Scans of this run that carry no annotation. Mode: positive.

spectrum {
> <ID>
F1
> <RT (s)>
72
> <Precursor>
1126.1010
1058.948 19
1000.319 28
956.533 25
944.001 25
923.995 21
923.013 46
921.999 17
913.048 21
866.708 23
857.853 29
829.039 27
789.372 24
777.892 21
770.767 34
758.886 23
748.898 24
727.837 27
684.971 26
627.991 38
593.509 19
566.527 36
556.147 19
545.955 28
534.037 19
416.927 30
281.141 21
207.968 42
207.117 35
206.097 45
205.097 100
203.789 30
189.064 40
188.071 80
187.910 21
186.029 38
151.840 23
}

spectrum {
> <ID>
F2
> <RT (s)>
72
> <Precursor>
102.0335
97.031 47
88.025 83
79.017 100
}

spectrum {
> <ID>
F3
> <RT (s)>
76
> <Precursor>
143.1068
143.105 76
125.097 100
120.063 51
115.966 38
113.984 31
107.943 37
107.083 45
99.056 43
85.060 50
81.071 28
}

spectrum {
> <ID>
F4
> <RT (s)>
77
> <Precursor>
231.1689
213.108 62
211.931 79
203.954 25
203.250 50
185.160 30
178.988 45
165.054 64
118.080 100
}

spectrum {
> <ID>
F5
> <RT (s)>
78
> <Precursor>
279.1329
279.135 55
262.099 75
259.896 69
254.968 27
242.141 90
237.064 54
225.120 82
220.094 66
207.261 8
201.046 48
191.120 56
171.087 54
166.088 70
150.805 8
149.024 63
136.073 83
123.048 51
120.082 100
105.069 54
}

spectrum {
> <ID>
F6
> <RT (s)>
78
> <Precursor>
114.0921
114.091 100
76.267 3
}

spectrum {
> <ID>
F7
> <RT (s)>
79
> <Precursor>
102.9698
88.090 12
88.024 100
84.960 46
}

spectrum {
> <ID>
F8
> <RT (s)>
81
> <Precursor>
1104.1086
1039.989 14
993.378 17
964.000 9
944.979 11
943.982 14
928.891 14
924.340 12
888.012 14
884.715 24
803.763 18
547.043 15
533.555 18
446.274 13
434.970 13
432.957 17
419.016 13
329.223 21
249.719 17
249.070 14
187.224 16
185.084 19
183.099 100
181.084 14
}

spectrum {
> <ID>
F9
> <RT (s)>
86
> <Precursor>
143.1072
143.109 100
135.075 4
127.074 35
125.098 37
117.075 7
111.038 31
102.042 8
85.068 28
84.960 33
}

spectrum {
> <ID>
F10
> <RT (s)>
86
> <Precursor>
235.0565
235.059 100
226.134 40
199.097 57
120.082 49
115.981 39
}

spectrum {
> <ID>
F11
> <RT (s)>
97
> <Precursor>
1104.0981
1088.705 14
1054.483 3
1047.123 11
1042.946 12
1039.963 21
1038.989 11
1018.014 16
1015.333 21
1010.942 19
948.668 16
946.000 19
945.028 21
943.980 19
931.759 21
899.708 35
887.952 14
861.274 15
824.997 18
779.107 18
725.838 37
721.506 3
700.100 17
698.744 15
649.081 18
611.962 26
529.229 25
512.763 20
441.278 25
360.973 3
302.180 24
261.150 16
185.105 36
184.101 31
183.099 100
181.087 32
}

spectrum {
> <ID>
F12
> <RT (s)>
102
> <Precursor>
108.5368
106.100 7
98.769 5
98.750 6
98.736 8
98.514 100
89.877 26
87.006 46
}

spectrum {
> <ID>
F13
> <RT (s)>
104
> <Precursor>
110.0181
99.530 26
98.511 100
97.878 4
96.010 39
90.527 39
}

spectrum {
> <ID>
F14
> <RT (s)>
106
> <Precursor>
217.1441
200.069 51
199.106 63
184.098 34
176.982 56
172.959 63
156.100 56
151.072 91
141.085 51
137.097 75
134.051 100
128.118 82
115.979 43
}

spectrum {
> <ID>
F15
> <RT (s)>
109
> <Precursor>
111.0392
102.897 11
99.012 73
98.888 19
96.009 100
88.019 18
87.006 44
}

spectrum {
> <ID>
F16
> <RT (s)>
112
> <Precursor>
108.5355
99.651 13
99.530 19
99.292 7
98.661 20
98.512 100
98.391 23
97.513 23
88.516 15
87.006 18
}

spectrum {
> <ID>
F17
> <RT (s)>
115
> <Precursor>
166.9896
166.987 100
156.958 49
151.181 27
151.108 41
150.098 43
149.940 49
149.089 15
143.078 67
138.984 40
133.031 60
130.962 52
126.950 35
122.044 23
120.977 47
102.978 80
}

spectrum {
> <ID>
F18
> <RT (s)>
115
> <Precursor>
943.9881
943.992 100
942.401 11
940.663 19
932.420 11
917.155 13
869.314 12
839.154 11
812.896 15
811.531 19
808.792 13
795.926 19
756.265 15
722.937 12
717.565 21
666.846 13
651.981 12
636.280 16
601.127 10
590.862 22
585.006 12
583.694 10
559.212 10
552.108 13
525.011 13
508.060 19
458.246 16
450.377 12
439.717 17
337.125 16
326.979 11
310.989 9
297.083 18
265.090 16
226.882 13
223.086 20
168.066 17
}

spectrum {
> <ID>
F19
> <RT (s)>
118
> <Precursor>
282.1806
282.180 100
280.145 17
267.790 17
266.163 16
265.154 27
265.068 31
256.201 4
254.156 29
253.153 33
252.899 16
249.201 22
247.141 30
246.110 22
242.955 17
235.014 20
229.802 23
225.178 24
223.089 26
222.899 17
222.110 15
219.049 15
203.160 26
183.785 18
181.047 25
178.116 39
178.084 28
173.085 23
167.068 16
151.098 26
147.122 33
133.086 23
127.105 27
113.130 28
112.084 15
104.058 18
86.094 11
}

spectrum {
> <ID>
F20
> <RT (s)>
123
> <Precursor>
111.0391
111.037 73
100.032 67
99.013 55
91.027 100
88.022 89
87.003 56
79.018 67
}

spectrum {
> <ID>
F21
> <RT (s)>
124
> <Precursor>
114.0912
114.093 100
97.064 21
91.545 36
87.045 22
}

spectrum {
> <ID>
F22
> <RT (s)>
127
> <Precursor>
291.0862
291.086 49
289.207 19
281.031 46
280.987 41
275.051 26
273.073 45
272.115 39
267.156 39
247.087 31
239.245 40
239.134 44
237.076 53
229.239 6
229.091 63
216.148 19
213.122 37
208.071 45
207.063 33
204.113 32
179.960 30
175.107 38
174.104 20
165.053 89
163.038 41
162.014 54
160.059 46
159.064 41
148.117 8
140.041 42
139.038 100
130.053 19
129.101 36
127.051 38
124.052 65
123.045 71
107.071 35
}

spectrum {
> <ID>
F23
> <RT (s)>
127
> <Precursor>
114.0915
114.093 100
114.064 39
}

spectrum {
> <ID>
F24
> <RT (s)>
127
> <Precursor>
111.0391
111.042 66
99.014 100
97.027 74
96.007 21
90.003 16
88.019 70
}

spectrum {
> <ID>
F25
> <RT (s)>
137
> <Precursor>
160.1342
160.134 100
148.973 30
141.960 36
140.979 38
131.975 28
102.086 35
87.111 21
86.033 29
84.958 23
}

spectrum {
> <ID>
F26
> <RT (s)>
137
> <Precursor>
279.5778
277.081 40
268.069 44
263.111 34
253.095 22
244.162 36
244.134 33
243.150 41
237.116 60
234.037 31
233.124 45
232.125 40
227.104 46
225.116 44
223.080 42
220.074 50
219.065 38
212.099 32
207.100 42
205.043 37
204.084 38
203.092 30
190.088 47
189.070 50
183.066 36
170.041 10
156.065 40
154.070 49
149.026 34
147.048 37
139.078 44
135.119 44
130.053 31
128.062 50
125.054 100
92.052 32
75.965 46
}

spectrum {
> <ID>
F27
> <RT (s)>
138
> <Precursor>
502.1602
502.158 100
500.258 15
496.114 16
479.866 11
471.239 20
458.024 14
409.217 13
394.351 14
373.214 12
371.162 17
344.206 18
330.992 13
319.751 12
314.215 15
304.159 15
287.196 16
283.151 13
263.136 16
263.094 12
261.114 11
257.099 15
243.147 15
241.087 12
234.134 12
211.153 11
193.839 12
191.035 11
189.097 15
185.078 12
176.090 25
169.145 14
168.071 15
137.060 30
119.123 18
116.049 14
104.072 23
}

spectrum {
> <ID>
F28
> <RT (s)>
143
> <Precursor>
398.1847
398.184 36
387.685 31
382.193 29
379.191 19
368.968 25
352.189 28
346.127 24
345.134 41
344.085 33
333.135 25
327.202 18
313.107 21
309.057 18
307.169 18
299.163 22
293.146 25
289.035 21
288.216 37
284.061 34
278.208 20
278.079 20
265.116 17
260.986 24
244.134 25
242.039 29
236.088 20
205.137 18
205.088 20
194.080 28
181.127 29
169.073 23
168.077 29
167.092 28
167.070 100
127.110 22
119.084 20
}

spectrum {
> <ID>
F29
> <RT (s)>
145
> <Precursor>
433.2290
433.225 41
414.232 27
387.086 32
375.161 29
339.136 25
338.693 37
326.031 37
303.134 31
302.130 26
288.218 34
285.136 71
284.124 100
273.931 32
257.102 28
251.025 25
243.023 29
231.166 70
230.140 32
225.095 29
219.102 36
208.091 29
204.070 38
203.078 32
200.142 29
197.088 31
188.805 29
173.129 26
172.126 39
159.077 33
146.085 32
143.080 33
130.049 26
122.101 33
111.048 27
110.076 24
90.055 32
}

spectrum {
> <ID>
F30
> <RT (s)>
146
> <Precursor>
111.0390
108.021 57
99.015 100
98.882 16
97.121 22
96.007 48
79.015 45
}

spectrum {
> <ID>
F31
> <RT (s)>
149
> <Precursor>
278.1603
261.138 33
245.752 18
245.132 24
245.064 17
244.126 51
243.163 21
243.125 100
242.190 29
241.137 29
239.091 28
233.165 27
233.129 21
232.086 26
231.018 25
225.107 22
205.085 26
203.089 23
191.087 25
188.103 34
187.091 12
160.091 18
158.098 22
156.082 32
153.055 26
152.075 28
151.074 27
144.095 20
124.080 27
123.076 39
120.076 24
118.071 26
117.080 25
109.065 24
99.038 28
95.024 27
91.057 33
}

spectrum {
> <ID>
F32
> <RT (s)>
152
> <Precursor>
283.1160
283.117 100
281.139 10
277.043 7
267.192 5
267.153 6
266.147 5
266.007 5
265.178 8
265.142 10
261.069 6
259.031 8
253.972 11
252.138 9
251.100 10
247.137 6
243.854 10
240.156 6
240.051 8
221.779 5
219.212 9
219.107 5
210.992 8
205.997 7
192.182 8
188.068 8
170.973 7
167.117 7
150.091 9
149.089 8
146.068 8
140.818 5
139.076 10
135.117 7
133.068 7
125.058 5
109.067 8
}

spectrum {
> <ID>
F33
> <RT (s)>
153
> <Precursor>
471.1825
471.183 35
469.248 28
469.168 27
468.202 27
461.213 27
458.936 30
455.276 28
439.096 29
427.157 26
412.728 24
358.940 31
343.145 35
333.159 33
284.199 32
284.121 26
283.150 52
283.115 100
273.122 23
255.260 22
243.082 24
235.094 24
234.116 25
227.116 24
224.106 25
216.090 23
213.047 30
209.082 51
187.150 23
155.073 25
149.065 39
145.101 24
137.095 20
122.093 26
101.073 21
95.063 31
86.099 42
}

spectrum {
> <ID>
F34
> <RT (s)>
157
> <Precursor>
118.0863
118.087 100
99.001 17
}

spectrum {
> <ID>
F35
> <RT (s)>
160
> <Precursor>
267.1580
267.157 100
251.129 17
251.088 10
250.144 22
249.155 33
248.132 18
247.078 19
244.983 23
231.148 15
224.121 29
223.850 16
222.146 27
214.244 20
213.111 17
199.007 32
183.107 19
181.084 30
170.127 9
169.117 30
155.068 28
153.087 8
151.072 19
129.101 25
119.091 26
111.080 30
110.068 36
}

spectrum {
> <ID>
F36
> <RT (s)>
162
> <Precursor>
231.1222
231.123 100
215.153 25
215.060 34
213.109 55
210.141 23
201.133 3
200.063 22
197.122 29
196.138 18
188.071 26
175.104 35
175.078 24
171.998 3
167.109 27
166.942 32
157.086 33
155.071 33
152.954 17
151.108 24
130.094 31
129.089 29
121.106 29
121.063 30
120.080 23
107.083 31
}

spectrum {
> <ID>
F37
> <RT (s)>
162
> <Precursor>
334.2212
334.222 39
305.097 25
298.204 100
249.113 26
244.090 27
214.081 28
207.069 25
205.163 33
202.130 27
201.119 23
196.134 26
195.176 33
195.065 24
177.094 24
175.094 22
175.068 29
173.119 25
167.072 22
163.172 30
161.131 41
160.132 27
151.094 27
150.098 26
150.071 24
149.062 39
148.076 27
147.098 27
145.097 35
141.083 23
137.056 24
125.091 27
121.102 29
109.107 33
107.085 27
102.059 28
76.043 25
}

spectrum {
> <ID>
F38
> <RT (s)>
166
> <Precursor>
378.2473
378.252 49
372.347 32
361.143 32
342.229 58
337.188 33
324.271 34
324.218 100
306.205 46
300.210 39
284.182 32
267.200 44
265.107 34
248.132 32
242.137 68
241.161 36
228.057 40
213.163 28
209.067 33
207.097 35
203.180 31
203.122 37
201.088 32
200.083 30
199.117 36
198.080 35
189.122 31
177.012 28
171.120 29
167.076 30
160.051 32
142.098 30
140.119 38
133.102 31
127.152 35
107.083 34
86.099 30
}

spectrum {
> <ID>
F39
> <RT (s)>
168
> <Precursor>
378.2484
372.451 45
343.241 50
342.266 44
332.154 44
324.217 52
322.186 45
303.086 48
300.165 47
297.152 61
297.090 51
284.189 44
267.194 64
267.085 50
261.099 78
258.171 57
249.182 65
240.177 52
228.174 64
226.149 60
218.076 53
203.177 56
203.109 44
201.080 64
197.116 44
189.155 53
186.126 61
181.051 100
175.149 45
171.113 58
170.114 71
162.075 45
156.065 59
153.087 48
120.082 47
119.084 59
86.098 96
}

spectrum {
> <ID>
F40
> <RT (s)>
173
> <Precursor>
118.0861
118.085 100
98.268 20
}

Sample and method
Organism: Homo sapiens
MS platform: maXis
Study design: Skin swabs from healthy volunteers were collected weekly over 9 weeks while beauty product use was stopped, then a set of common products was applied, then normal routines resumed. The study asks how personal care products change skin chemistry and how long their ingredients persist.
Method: C18 positive ESI, maXis Q-TOF
Time: week 8
Clinical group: healthy
Material: skin swab, Face
Treatment: personal products resumed
Project: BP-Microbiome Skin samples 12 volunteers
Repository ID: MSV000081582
